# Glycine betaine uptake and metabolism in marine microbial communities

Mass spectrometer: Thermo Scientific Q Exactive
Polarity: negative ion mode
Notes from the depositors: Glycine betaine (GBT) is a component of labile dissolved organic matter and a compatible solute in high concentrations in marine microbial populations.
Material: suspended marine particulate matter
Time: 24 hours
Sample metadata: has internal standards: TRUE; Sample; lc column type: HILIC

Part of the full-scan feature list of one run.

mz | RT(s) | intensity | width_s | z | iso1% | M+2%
80.9157 | 150 | 1.3e5 | 20 | - | - | -
239.1402 | 152 | 1.2e5 | 21 | - | - | -
117.0184 | 152 | 1.1e5 | 6 | - | - | -
141.0006 | 152 | 9.4e4 | 11 | - | - | -
169.0081 | 153 | 2.7e5 | 7 | - | - | -
197.0614 | 153 | 2.4e5 | 7 | - | - | -
183.1022 | 153 | 1.5e5 | 6 | - | - | -
228.0411 | 155 | 1.9e5 | 42 | - | - | -
187.1335 | 155 | 1.9e5 | 9 | - | - | -
145.0511 | 155 | 5.7e5 | 6 | - | - | -
131.0705 | 155 | 5.1e5 | 8 | - | - | -
120.0557 | 155 | 4.8e5 | 4 | - | - | -
118.0401 | 155 | 4.2e5 | 6 | - | - | -
121.0510 | 155 | 4.2e5 | 14 | - | - | -
131.0354 | 155 | 3.8e5 | 6 | - | - | -
159.0668 | 155 | 3.4e5 | 11 | - | - | -
157.0512 | 155 | 2.9e5 | 5 | - | - | -
186.0781 | 155 | 2.3e5 | 10 | - | - | -
100.0393 | 155 | 2.2e5 | 6 | - | - | -
115.0391 | 155 | 1.1e5 | 23 | - | - | -
87.0189 | 156 | 1.0e5 | 17 | - | - | -
135.0443 | 157 | 3.0e5 | 6 | - | - | -
149.0002 | 158 | 3.4e5 | 7 | - | - | -
173.0820 | 159 | 2.4e5 | 9 | - | - | -
60.9788 | 159 | 2.3e5 | 33 | - | - | -
146.0241 | 159 | 9.5e4 | 12 | - | - | -
92.0206 | 160 | 2.8e5 | 4 | - | - | -
157.0863 | 160 | 2.7e5 | 6 | - | - | -
205.1595 | 160 | 2.4e5 | 40 | - | - | -
93.0003 | 160 | 2.3e5 | 4 | - | - | -
61.9982 | 160 | 2.1e5 | 5 | - | - | -
187.0972 | 160 | 1.1e5 | 9 | - | - | -
167.0868 | 161 | 7.0e5 | 6 | - | - | -
121.0285 | 161 | 4.0e5 | 33 | - | - | -
74.9896 | 161 | 3.4e5 | 5 | - | - | -
93.0180 | 161 | 1.8e5 | 6 | - | - | -
159.1020 | 162 | 5.7e5 | 6 | - | - | -
110.0349 | 162 | 3.1e5 | 6 | - | - | -
138.0664 | 162 | 2.7e5 | 21 | - | - | -
143.0706 | 162 | 2.4e5 | 6 | - | - | -
99.0189 | 162 | 2.2e5 | 58 | - | - | -
96.0557 | 162 | 1.3e5 | 4 | - | - | -
137.0349 | 162 | 1.2e5 | 7 | - | - | -
135.0667 | 162 | 9.2e4 | 8 | - | - | -
312.1712 | 163 | 3.0e5 | 4 | - | - | -
193.0663 | 163 | 1.6e5 | 6 | - | - | -
95.0240 | 163 | 1.2e5 | 5 | - | - | -
90.9702 | 164 | 1.7e5 | 25 | - | - | -
74.9927 | 165 | 2.7e5 | 22 | - | - | -
180.9575 | 165 | 1.4e5 | 4 | - | - | -
129.0548 | 168 | 1.3e5 | 7 | - | - | -
115.0027 | 168 | 8.9e4 | 10 | - | - | -
140.0095 | 168 | 1.2e5 | 8 | - | - | -
140.9648 | 168 | 1.1e5 | 10 | - | - | -
228.0353 | 169 | 2.2e5 | 25 | - | - | -
123.9011 | 169 | 2.1e5 | 36 | - | - | -
99.9247 | 169 | 1.4e5 | 38 | - | - | -
102.0550 | 171 | 1.2e5 | 32 | - | - | -
157.0512 | 172 | 6.6e5 | 4 | - | - | -
131.0354 | 172 | 6.6e5 | 7 | - | - | -
105.0447 | 172 | 6.2e5 | 6 | - | - | -
171.0669 | 172 | 6.0e5 | 4 | - | - | -
118.0401 | 172 | 5.8e5 | 4 | - | - | -
92.0243 | 172 | 5.4e5 | 5 | - | - | -
121.0509 | 172 | 5.3e5 | 5 | - | - | -
133.0510 | 172 | 5.0e5 | 9 | - | - | -
148.0508 | 172 | 5.0e5 | 5 | - | - | -
159.0669 | 172 | 4.8e5 | 9 | - | - | -
134.0351 | 172 | 4.7e5 | 13 | - | - | -
186.0782 | 172 | 4.0e5 | 6 | - | - | -
147.0668 | 172 | 3.9e5 | 7 | - | - | -
175.0619 | 172 | 3.6e5 | 6 | - | - | -
150.0665 | 172 | 3.5e5 | 3 | - | - | -
123.0554 | 172 | 3.3e5 | 13 | - | - | -
68.0130 | 172 | 3.2e5 | 16 | - | - | -
189.0777 | 172 | 3.1e5 | 7 | - | - | -
95.0240 | 172 | 2.8e5 | 7 | - | - | -
198.0782 | 172 | 2.7e5 | 5 | - | - | -
96.0556 | 172 | 1.9e5 | 11 | - | - | -
138.0663 | 172 | 1.8e5 | 16 | - | - | -
225.0893 | 172 | 1.8e5 | 7 | - | - | -
108.0556 | 172 | 1.7e5 | 8 | - | - | -
111.0189 | 172 | 1.4e5 | 8 | - | - | -
108.0192 | 172 | 1.3e5 | 7 | - | - | -
130.0401 | 173 | 5.4e5 | 7 | - | - | -
163.0618 | 173 | 3.7e5 | 8 | - | - | -
136.0507 | 173 | 3.7e5 | 5 | - | - | -
122.0350 | 173 | 2.9e5 | 8 | - | - | -
61.0062 | 173 | 2.0e5 | 7 | - | - | -
124.0507 | 173 | 2.0e5 | 10 | - | - | -
125.0345 | 173 | 1.1e5 | 6 | - | - | -
117.0184 | 174 | 1.2e5 | 7 | - | - | -
154.0866 | 174 | 1.1e5 | 7 | - | - | -
128.0344 | 175 | 1.4e5 | 9 | - | - | -
116.9335 | 176 | 4.1e5 | 78 | - | - | -
61.0269 | 176 | 3.1e5 | 16 | - | - | -
311.1691 | 176 | 1.3e5 | 8 | - | - | -
105.9348 | 177 | 1.3e5 | 9 | - | - | -
185.0088 | 179 | 1.4e5 | 9 | - | - | -
146.9652 | 181 | 1.4e5 | 25 | - | - | -
82.0287 | 182 | 4.3e5 | 17 | - | - | -
140.9648 | 183 | 1.0e5 | 11 | - | - | -
60.8696 | 184 | 6.4e5 | 6 | - | - | -
140.0094 | 184 | 9.9e4 | 7 | - | - | -
311.1693 | 186 | 1.2e5 | 7 | - | - | -
227.2017 | 187 | 1.4e5 | 17 | - | - | -
61.0264 | 188 | 2.8e5 | 11 | - | - | -
61.0058 | 188 | 2.3e5 | 8 | - | - | -
107.0240 | 188 | 1.0e5 | 8 | - | - | -
188.9389 | 189 | 2.2e5 | 29 | - | - | -
138.0188 | 191 | 5.1e5 | 48 | - | - | -
60.9792 | 191 | 3.5e5 | 43 | - | - | -
157.0116 | 191 | 1.3e5 | 13 | - | - | -
94.0287 | 192 | 1.9e5 | 39 | - | - | -
87.0189 | 193 | 1.6e5 | 8 | - | - | -
61.0173 | 194 | 6.9e5 | 15 | - | - | -
60.9732 | 194 | 2.0e5 | 15 | - | - | -
61.0096 | 194 | 1.7e5 | 13 | - | - | -
118.0400 | 194 | 1.3e5 | 13 | - | - | -
61.0269 | 195 | 3.2e5 | 28 | - | - | -
65.0134 | 195 | 2.5e5 | 8 | - | - | -
68.0131 | 195 | 1.9e5 | 11 | - | - | -
114.0186 | 195 | 1.4e5 | 6 | - | - | -
130.0402 | 197 | 2.1e5 | 7 | - | - | -
121.0509 | 197 | 1.7e5 | 13 | - | - | -
90.9702 | 198 | 1.3e5 | 11 | - | - | -
60.9784 | 199 | 2.4e5 | 18 | - | - | -
228.0313 | 199 | 2.0e5 | 35 | - | - | -
246.9304 | 199 | 1.3e5 | 11 | - | - | -
311.1692 | 200 | 2.1e5 | 7 | - | - | -
228.0260 | 202 | 2.3e5 | 73 | - | - | -
171.0669 | 202 | 2.1e5 | 13 | - | - | -
154.0867 | 204 | 1.3e5 | 30 | - | - | -
180.9575 | 204 | 1.1e5 | 8 | - | - | -
150.0665 | 206 | 1.9e5 | 17 | - | - | -
134.8937 | 206 | 1.5e5 | 10 | - | - | -
173.0824 | 206 | 1.3e5 | 9 | - | - | -
96.0081 | 206 | 1.1e5 | 6 | - | - | -
91.0291 | 207 | 6.9e5 | 8 | - | - | -
92.0243 | 207 | 6.0e5 | 6 | - | - | -
132.0558 | 207 | 6.0e5 | 8 | - | - | -
145.0511 | 207 | 5.2e5 | 8 | - | - | -
65.0134 | 207 | 4.7e5 | 8 | - | - | -
120.0557 | 207 | 3.8e5 | 20 | - | - | -
105.0447 | 207 | 3.7e5 | 4 | - | - | -
136.0507 | 207 | 3.6e5 | 11 | - | - | -
121.0509 | 207 | 3.2e5 | 8 | - | - | -
111.0553 | 207 | 2.6e5 | 11 | - | - | -
147.0668 | 207 | 2.1e5 | 15 | - | - | -
130.0401 | 207 | 2.1e5 | 7 | - | - | -
100.0393 | 207 | 1.9e5 | 30 | - | - | -
186.0781 | 207 | 1.8e5 | 19 | - | - | -
227.2017 | 207 | 1.6e5 | 19 | - | - | -
141.0006 | 207 | 1.1e5 | 19 | - | - | -
325.1847 | 207 | 1.1e5 | 8 | - | - | -
146.9651 | 208 | 1.2e5 | 8 | - | - | -
169.0522 | 208 | 8.1e4 | 6 | - | - | -
157.0118 | 209 | 1.4e5 | 17 | - | - | -
60.8695 | 210 | 6.8e5 | 6 | - | - | -
61.0167 | 211 | 6.2e5 | 14 | - | - | -
110.9748 | 212 | 4.5e5 | 15 | - | - | -
163.0618 | 212 | 1.6e5 | 8 | - | - | -
157.0512 | 212 | 1.4e5 | 8 | - | - | -
60.8696 | 214 | 6.3e5 | 13 | - | - | -
61.9983 | 214 | 1.7e5 | 7 | - | - | -
82.9530 | 215 | 3.6e5 | 14 | - | - | -
61.0055 | 217 | 2.1e5 | 10 | - | - | -
147.0667 | 217 | 1.2e5 | 5 | - | - | -
114.0186 | 218 | 1.7e5 | 8 | - | - | -
61.0359 | 219 | 3.4e5 | 44 | - | - | -
84.9501 | 219 | 1.8e5 | 18 | - | - | -
60.9734 | 219 | 1.6e5 | 7 | - | - | -
61.0271 | 220 | 2.7e5 | 15 | - | - | -
228.0237 | 222 | 2.2e5 | 13 | - | - | -
96.9687 | 224 | 9.7e4 | 8 | - | - | -
186.0066 | 225 | 1.9e5 | 26 | - | - | -
61.0096 | 225 | 1.5e5 | 13 | - | - | -
63.9995 | 226 | 1.4e5 | 5 | - | - | -
166.9569 | 227 | 1.3e5 | 8 | - | - | -
154.1060 | 228 | 1.2e5 | 7 | - | - | -
60.9568 | 228 | 3.4e5 | 33 | - | - | -
162.9594 | 228 | 2.6e5 | 29 | - | - | -
60.9739 | 228 | 1.7e5 | 14 | - | - | -
99.9247 | 228 | 1.1e5 | 5 | - | - | -
61.0361 | 230 | 3.2e5 | 20 | - | - | -
146.9652 | 230 | 1.6e5 | 14 | - | - | -
123.9011 | 230 | 1.5e5 | 13 | - | - | -
325.1848 | 230 | 1.4e5 | 12 | - | - | -
72.0080 | 231 | 1.4e5 | 13 | - | - | -
61.0043 | 232 | 2.6e5 | 38 | - | - | -
61.0092 | 232 | 1.5e5 | 7 | - | - | -
65.0134 | 233 | 6.5e5 | 14 | - | - | -
136.0507 | 233 | 3.4e5 | 11 | - | - | -
171.0669 | 233 | 3.0e5 | 3 | - | - | -
99.0189 | 233 | 2.7e5 | 14 | - | - | -
61.0268 | 234 | 2.9e5 | 25 | - | - | -
137.0348 | 234 | 1.3e5 | 24 | - | - | -
145.0511 | 237 | 3.9e5 | 9 | - | - | -
239.1402 | 237 | 1.6e5 | 16 | - | - | -
91.0291 | 238 | 6.9e5 | 10 | - | - | -
